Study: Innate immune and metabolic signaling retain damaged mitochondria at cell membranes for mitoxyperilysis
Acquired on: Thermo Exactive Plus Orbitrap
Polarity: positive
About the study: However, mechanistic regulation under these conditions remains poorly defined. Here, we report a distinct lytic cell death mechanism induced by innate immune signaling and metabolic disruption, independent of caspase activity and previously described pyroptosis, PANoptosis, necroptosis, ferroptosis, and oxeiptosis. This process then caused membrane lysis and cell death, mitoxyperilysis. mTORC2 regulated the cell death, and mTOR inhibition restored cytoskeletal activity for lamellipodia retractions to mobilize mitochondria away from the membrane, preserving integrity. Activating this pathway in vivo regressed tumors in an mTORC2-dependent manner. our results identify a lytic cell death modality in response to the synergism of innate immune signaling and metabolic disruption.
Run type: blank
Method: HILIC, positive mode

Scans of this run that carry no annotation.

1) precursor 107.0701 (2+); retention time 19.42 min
minor (below 8%): 63.0442, 91.6227
major (above 33% of base peak): 89.0597

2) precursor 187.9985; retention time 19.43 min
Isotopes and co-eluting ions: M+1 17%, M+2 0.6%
major (above 33% of base peak): 104.9923, 105.9957

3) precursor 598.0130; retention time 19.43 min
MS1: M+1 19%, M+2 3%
minor (below 8%): 270.0014
moderate (8-33%): 105.9956, 187.9987, 268.9980
major (above 33% of base peak): 104.9923, 186.9954

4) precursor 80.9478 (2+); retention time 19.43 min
minor (below 8%): 53.0389, 54.0341, 60.0965, 68.8931, 84.5863, 91.6224, 98.9935, 99.6265
moderate (8-33%): 79.0542
major (above 33% of base peak): 80.9478

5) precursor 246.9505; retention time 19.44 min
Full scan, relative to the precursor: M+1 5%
moderate (8-33%): 164.9205
major (above 33% of base peak): 82.9449, 104.9923

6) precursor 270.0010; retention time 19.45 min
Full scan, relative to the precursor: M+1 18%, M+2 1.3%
major (above 33% of base peak): 104.9923, 105.9956

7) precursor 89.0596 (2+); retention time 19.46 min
minor (below 8%): 58.0290, 72.0444, 72.6901, 83.0401, 84.8578, 85.3908, 90.8819, 91.6218, 92.7108
major (above 33% of base peak): 89.0597

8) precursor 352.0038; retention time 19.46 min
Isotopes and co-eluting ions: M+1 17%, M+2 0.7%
moderate (8-33%): 186.9954, 187.9988
major (above 33% of base peak): 104.9923, 105.9956

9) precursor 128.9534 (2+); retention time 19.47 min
moderate (8-33%): 62.9819
major (above 33% of base peak): 128.9535

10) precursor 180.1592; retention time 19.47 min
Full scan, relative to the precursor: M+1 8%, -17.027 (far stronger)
major (above 33% of base peak): 88.0846, 113.0502, 113.9570, 119.1487, 131.1478, 177.9937

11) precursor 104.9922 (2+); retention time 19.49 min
moderate (8-33%): 60.6623, 62.9102, 66.0986, 77.8441, 79.5438, 91.6199, 101.4710, 118.2169
major (above 33% of base peak): 91.6230

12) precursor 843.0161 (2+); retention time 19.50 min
major (above 33% of base peak): 104.9922, 186.9953, 268.9979
